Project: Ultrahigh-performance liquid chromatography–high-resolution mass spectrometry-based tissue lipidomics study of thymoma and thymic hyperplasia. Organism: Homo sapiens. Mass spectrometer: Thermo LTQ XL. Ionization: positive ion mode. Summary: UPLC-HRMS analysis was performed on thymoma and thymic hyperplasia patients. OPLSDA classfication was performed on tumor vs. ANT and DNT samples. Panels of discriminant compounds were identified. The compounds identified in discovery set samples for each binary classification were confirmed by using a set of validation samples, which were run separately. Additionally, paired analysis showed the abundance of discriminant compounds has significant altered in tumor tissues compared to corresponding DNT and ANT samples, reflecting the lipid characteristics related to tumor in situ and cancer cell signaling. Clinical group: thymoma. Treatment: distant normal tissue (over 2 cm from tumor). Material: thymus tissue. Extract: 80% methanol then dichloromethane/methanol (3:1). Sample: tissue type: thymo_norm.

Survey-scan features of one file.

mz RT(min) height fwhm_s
540.424 1.77 4.5e3 10
567.580 1.79 3.5e4 4
816.572 1.79 4.0e3 10
104.070 1.81 4.5e4 52
593.440 1.81 2.7e4 8
301.321 1.81 6.0e3 5
1168.848 1.81 4.3e3 9
327.336 1.83 1.9e4 8
122.096 1.83 1.3e4 197
332.291 1.83 8.0e3 5
488.392 1.83 7.7e3 14
1125.822 1.83 3.6e3 9
355.367 1.85 1.2e4 9
550.444 1.85 5.4e3 6
394.261 1.85 4.9e3 8
456.399 1.85 3.7e3 10
571.427 1.88 2.7e4 7
198.710 1.88 4.1e3 5
436.341 1.90 6.4e4 10
114.091 1.90 7.7e3 65
1080.794 1.90 6.5e3 7
788.540 1.90 5.4e3 27
457.427 1.90 5.1e3 7
413.264 1.90 5.0e3 15
114.111 1.90 4.7e3 6
1124.819 1.90 3.8e3 10
145.169 1.92 7.4e4 18
549.414 1.92 2.1e4 7
196.821 1.92 6.9e3 18
198.705 1.92 4.6e3 19
381.383 1.95 5.6e4 6
645.627 1.97 5.5e4 6
353.352 1.97 4.9e4 6
527.400 1.97 2.1e4 6
358.307 1.99 1.1e4 6
1036.768 1.99 6.6e3 9
809.566 2.01 4.0e3 9
801.573 2.03 1.5e4 5
511.253 2.03 5.9e3 11
236.167 2.03 4.7e3 12
915.563 2.03 4.1e3 5
716.615 2.03 3.6e3 5
741.580 2.04 6.0e4 5
121.122 2.04 5.8e4 17
443.266 2.04 4.1e4 10
429.278 2.04 3.3e4 9
381.296 2.04 3.1e4 5
763.562 2.04 2.3e4 5
746.592 2.04 2.3e4 5
505.388 2.04 1.5e4 8
489.334 2.04 1.5e4 11
739.603 2.04 1.0e4 5
992.741 2.04 9.0e3 9
481.329 2.04 7.9e3 6
458.230 2.04 7.2e3 11
184.985 2.04 6.5e3 103
144.065 2.04 6.3e3 69
869.560 2.04 5.3e3 5
563.256 2.04 3.9e3 8
376.341 2.06 2.6e4 9
769.668 2.06 2.3e4 9
741.636 2.06 1.6e4 8
476.373 2.06 6.7e3 11
788.675 2.06 5.7e3 10
475.282 2.06 5.6e3 9
473.303 2.06 4.0e3 12
228.196 2.06 3.6e3 8
368.424 2.08 4.1e4 9
497.264 2.08 6.0e3 6
504.404 2.10 2.1e4 9
948.716 2.10 1.2e4 7
196.824 2.10 6.5e3 9
123.055 2.11 5.8e4 34
503.407 2.11 4.2e3 7
483.374 2.13 8.8e3 8
904.690 2.19 1.0e4 9
414.356 2.19 4.8e3 7
145.169 2.23 7.6e4 8
139.122 2.23 6.7e3 47
171.149 2.24 5.2e4 100
104.070 2.24 4.6e4 50
158.081 2.24 4.6e3 83
103.122 2.26 3.6e4 88
860.663 2.26 1.1e4 9
144.101 2.30 2.6e4 91
195.122 2.30 2.4e4 66
528.496 2.30 1.4e4 8
250.955 2.30 8.3e3 48
117.138 2.32 7.4e4 7
167.012 2.32 6.9e4 30
145.169 2.34 8.0e4 40
130.086 2.34 3.4e4 196
816.637 2.34 1.1e4 8
187.126 2.34 6.0e3 95
111.055 2.34 5.8e3 25
240.180 2.36 7.0e3 44
470.454 2.36 6.2e3 15
382.285 2.38 2.2e4 8
109.075 2.38 1.0e4 57
534.368 2.38 3.8e3 8
126.054 2.39 1.7e4 93
168.123 2.39 1.4e4 93
504.357 2.39 6.7e3 8
632.392 2.41 2.0e4 10
660.423 2.41 1.8e4 12
186.148 2.41 6.3e3 100
177.033 2.43 5.7e4 82
115.122 2.43 2.3e4 51
113.070 2.43 9.9e3 47
158.117 2.43 6.5e3 94
196.820 2.43 5.8e3 20
137.045 2.45 4.9e4 59
114.065 2.45 1.1e4 104
150.112 2.45 9.2e3 40
772.611 2.45 7.8e3 9
702.210 2.45 3.7e3 11
212.149 2.49 1.1e4 91
112.075 2.49 6.7e3 44
144.981 2.49 6.0e3 44
662.583 2.49 4.7e3 10
324.216 2.51 3.5e4 44
117.138 2.54 7.6e4 10
728.585 2.54 9.6e3 8
130.122 2.54 5.2e3 41
151.096 2.56 1.3e4 91
116.106 2.56 1.2e4 52
139.049 2.56 5.2e3 22
116.143 2.58 3.8e4 42
410.372 2.58 1.1e4 8
455.430 2.58 6.8e3 8
684.559 2.62 9.1e3 9
143.081 2.62 4.0e3 18
294.981 2.62 3.9e3 35
123.055 2.64 5.9e4 19
141.113 2.64 2.2e4 47
125.070 2.66 7.3e3 94
182.985 2.67 1.7e4 80
221.060 2.67 9.0e3 46
420.358 2.67 7.9e3 11
134.986 2.67 3.6e3 88
113.107 2.69 1.9e4 52
196.154 2.69 8.5e3 25
194.117 2.71 1.1e4 44
464.371 2.71 3.5e3 12
186.043 2.73 5.3e4 14
121.122 2.73 5.3e4 33
201.008 2.73 1.3e4 50
445.365 2.73 1.2e4 11
640.533 2.73 8.3e3 9
241.252 2.73 8.2e3 9
685.200 2.73 4.8e3 4
117.138 2.75 7.6e4 13
240.268 2.75 2.8e4 8
283.299 2.75 1.0e4 8
143.154 2.75 8.1e3 46
790.555 2.75 6.0e3 13
544.454 2.75 4.5e3 45
429.404 2.77 3.7e4 38
100.111 2.77 2.6e4 95
479.491 2.77 4.7e3 9
125.107 2.79 2.5e4 91
516.423 2.79 9.8e3 12
117.138 2.81 7.4e4 7
774.561 2.81 2.0e4 10
167.012 2.82 5.5e4 10
382.285 2.82 1.5e4 7
596.507 2.84 6.7e3 9
381.277 2.84 4.4e3 9
488.392 2.90 4.8e3 22
121.122 2.91 5.6e4 6
675.722 2.91 1.6e4 10
497.313 2.91 7.2e3 14
236.167 2.91 3.8e3 11
649.659 2.93 3.2e4 9
484.491 2.93 1.3e4 18
338.326 2.93 1.3e4 8
338.356 2.93 1.0e4 10
676.632 2.93 9.4e3 7
484.445 2.93 7.9e3 8
772.544 2.93 7.1e3 16
484.497 2.93 6.2e3 11
338.316 2.93 6.2e3 9
676.609 2.93 4.9e3 10
338.312 2.93 4.6e3 11
429.278 2.93 3.9e3 9
676.660 2.95 3.7e4 9
105.042 2.95 1.6e4 7
759.624 2.95 1.2e4 9
196.819 2.95 1.2e4 11
198.701 2.95 8.2e3 10
508.353 2.95 6.0e3 10
794.795 2.95 5.1e3 7
344.349 2.95 3.6e3 7
735.652 2.96 4.5e4 9
168.921 2.96 1.1e4 10
1029.906 2.96 9.6e3 7
273.493 2.96 9.0e3 6
198.705 2.96 8.7e3 13
376.296 2.96 8.6e3 9
1164.947 2.96 7.1e3 9
406.327 2.96 7.0e3 11
1096.957 2.96 6.4e3 8
791.640 2.96 5.7e3 11
169.171 2.96 5.6e3 9
1086.930 2.96 5.6e3 7
454.308 2.96 4.2e3 11
805.695 2.96 3.8e3 7
777.698 2.98 1.5e4 9
494.300 2.98 1.2e4 12
196.821 2.98 1.1e4 6
1034.989 2.98 8.9e3 7
466.307 2.98 8.0e3 10
500.423 2.98 7.6e3 13
312.325 2.98 7.3e3 9
763.646 2.98 6.6e3 9
834.646 2.98 6.6e3 8
174.127 2.98 4.9e3 12
427.355 2.98 4.8e3 8
675.650 3.00 4.4e4 9
338.332 3.00 2.9e4 10
338.334 3.00 2.6e4 9
484.456 3.00 1.6e4 20
675.625 3.00 1.4e4 12
338.322 3.00 1.0e4 10
283.741 3.00 9.0e3 13
339.352 3.00 7.3e3 7
355.375 3.00 5.4e3 8
438.264 3.00 5.3e3 12
588.287 3.00 4.2e3 16
303.297 3.00 3.5e3 6
675.608 3.01 1.2e4 10
552.480 3.01 4.6e3 10
355.357 3.01 4.3e3 8
161.070 3.01 4.1e3 6
198.707 3.01 3.9e3 23
422.292 3.03 1.9e4 15
514.365 3.03 1.4e4 14
446.373 3.03 7.8e3 12
528.417 3.03 5.7e3 14
794.808 3.03 5.3e3 18
522.296 3.03 4.2e3 12
485.455 3.03 3.8e3 15
798.561 3.05 4.7e3 8
383.398 3.06 8.1e4 13
774.561 3.13 1.5e4 10
508.454 3.13 4.8e3 11
103.122 3.15 3.2e4 9
110.059 3.24 2.3e4 258
427.424 3.24 1.3e4 8
104.070 3.26 4.7e4 381
195.122 3.26 2.3e4 86
350.340 3.26 1.6e4 8
670.465 3.26 6.0e3 16
198.701 3.26 4.4e3 9
800.576 3.26 4.3e3 15
907.256 3.26 3.7e3 87
117.138 3.28 7.7e4 9
103.122 3.28 3.3e4 12
468.475 3.28 2.0e4 9
151.061 3.28 1.5e4 71
196.820 3.28 6.2e3 10
137.045 3.30 5.2e4 174
228.195 3.30 4.4e3 49
182.985 3.33 1.5e4 47
536.501 3.33 8.9e3 12
772.545 3.35 8.1e3 13
196.822 3.35 5.6e3 13
120.065 3.35 5.2e3 51
698.495 3.37 8.2e3 11
304.299 3.37 5.6e3 84
115.122 3.39 2.4e4 80
516.424 3.43 4.9e4 9
615.365 3.43 3.8e3 17
434.374 3.45 7.7e4 11
130.158 3.45 3.9e4 86
415.356 3.45 3.6e4 8
433.366 3.45 1.7e4 9
660.423 3.45 1.5e4 37
488.392 3.45 1.2e4 10
168.122 3.46 1.4e4 173
136.061 3.48 1.4e4 81
152.070 3.48 5.1e3 17
117.138 3.50 7.2e4 7
146.173 3.50 4.3e3 56
798.561 3.50 4.2e3 19
146.117 3.54 4.4e3 11
117.101 3.54 3.6e3 22
600.553 3.56 7.2e3 11
198.697 3.58 3.7e3 15
462.392 3.61 1.7e4 9
417.334 3.61 5.1e3 10
174.160 3.63 8.1e4 7
198.699 3.63 4.4e3 10
652.511 3.63 4.0e3 11
612.161 3.65 5.5e3 13
508.433 3.65 4.4e3 11
117.138 3.69 7.6e4 11
498.486 3.69 3.2e4 11
194.117 3.71 9.1e3 64
638.584 3.71 3.9e3 10
109.075 3.73 9.4e3 79
664.600 3.75 7.7e3 8
499.489 3.75 6.6e3 12
114.091 3.78 7.7e3 78
196.154 3.78 6.0e3 52
552.194 3.78 3.6e3 10
172.133 3.80 1.1e4 78
139.049 3.82 5.3e3 58
117.138 3.84 7.3e4 20
113.107 3.84 1.8e4 140
141.113 3.86 2.3e4 75
240.180 3.87 7.8e3 59
336.007 3.87 3.5e3 63
460.267 3.89 1.1e4 64
111.091 3.91 2.1e4 87
145.169 3.93 7.9e4 37
125.107 3.93 2.8e4 174
150.112 3.93 7.1e3 49
530.345 3.97 2.4e4 61
121.122 3.99 8.1e4 70
402.392 3.99 4.1e3 75
198.703 3.99 4.0e3 9
324.216 4.00 3.8e4 75
358.367 4.00 3.5e4 71
906.255 4.00 4.6e3 90
139.122 4.04 8.3e3 65
600.553 4.04 8.3e3 9
726.526 4.04 5.7e3 9
798.560 4.04 4.6e3 15
776.577 4.04 3.7e3 9
429.404 4.06 7.1e4 50
113.070 4.06 8.4e3 61
196.824 4.06 5.7e3 7
123.055 4.11 6.1e4 17
556.551 4.11 5.7e3 11
158.081 4.11 5.1e3 56
198.699 4.11 3.7e3 8
548.519 4.11 3.6e3 7
117.138 4.13 6.7e4 8
547.517 4.13 8.4e3 8
624.601 4.13 4.9e3 10
893.755 4.19 1.1e4 9
447.382 4.20 6.9e4 8
492.439 4.20 6.8e4 11
469.363 4.20 4.1e4 6
915.737 4.20 2.2e4 6
464.408 4.20 8.2e3 9
392.286 4.22 1.9e4 78
774.561 4.24 5.2e3 21
413.264 4.24 3.8e3 19
205.085 4.26 7.1e3 28
453.332 4.28 1.3e4 5
196.824 4.28 7.0e3 5
244.190 4.28 4.2e3 9
504.439 4.29 1.4e4 6
117.138 4.33 7.3e4 22
427.355 4.33 5.3e3 7
545.458 4.33 3.7e3 14
802.591 4.37 1.7e4 8
336.310 4.37 3.7e3 69
512.560 4.38 1.8e4 12
572.558 4.38 5.7e3 11
512.421 4.40 1.0e4 5
512.394 4.40 8.2e3 9
942.845 4.40 3.7e3 9
512.771 4.40 3.6e3 9
512.526 4.42 5.5e4 10
512.538 4.42 3.4e4 9
512.447 4.42 1.8e4 12
196.821 4.42 1.5e4 10
273.493 4.42 9.0e3 11
818.587 4.42 6.3e3 14
513.582 4.42 5.2e3 5
512.752 4.42 4.0e3 10
528.531 4.43 1.7e4 8
198.707 4.43 1.0e4 8
128.378 4.43 7.4e3 10
513.851 4.43 7.1e3 6
513.563 4.43 6.2e3 11
794.816 4.43 6.0e3 12
128.252 4.43 5.8e3 9
513.626 4.43 5.5e3 8
513.638 4.43 4.9e3 6
515.688 4.43 4.0e3 4
512.831 4.43 3.6e3 6
128.127 4.45 1.7e4 11
196.817 4.45 1.5e4 5
513.537 4.45 1.3e4 11
283.741 4.45 1.2e4 17
800.576 4.45 1.0e4 11
612.533 4.45 1.0e4 12
366.371 4.45 9.6e3 8
198.709 4.45 7.5e3 18
512.838 4.45 6.7e3 7
429.240 4.45 6.1e3 14
556.506 4.45 5.8e3 11
231.116 4.45 5.4e3 36
513.617 4.45 5.2e3 5
198.702 4.46 8.0e3 11
705.718 4.46 6.7e3 6
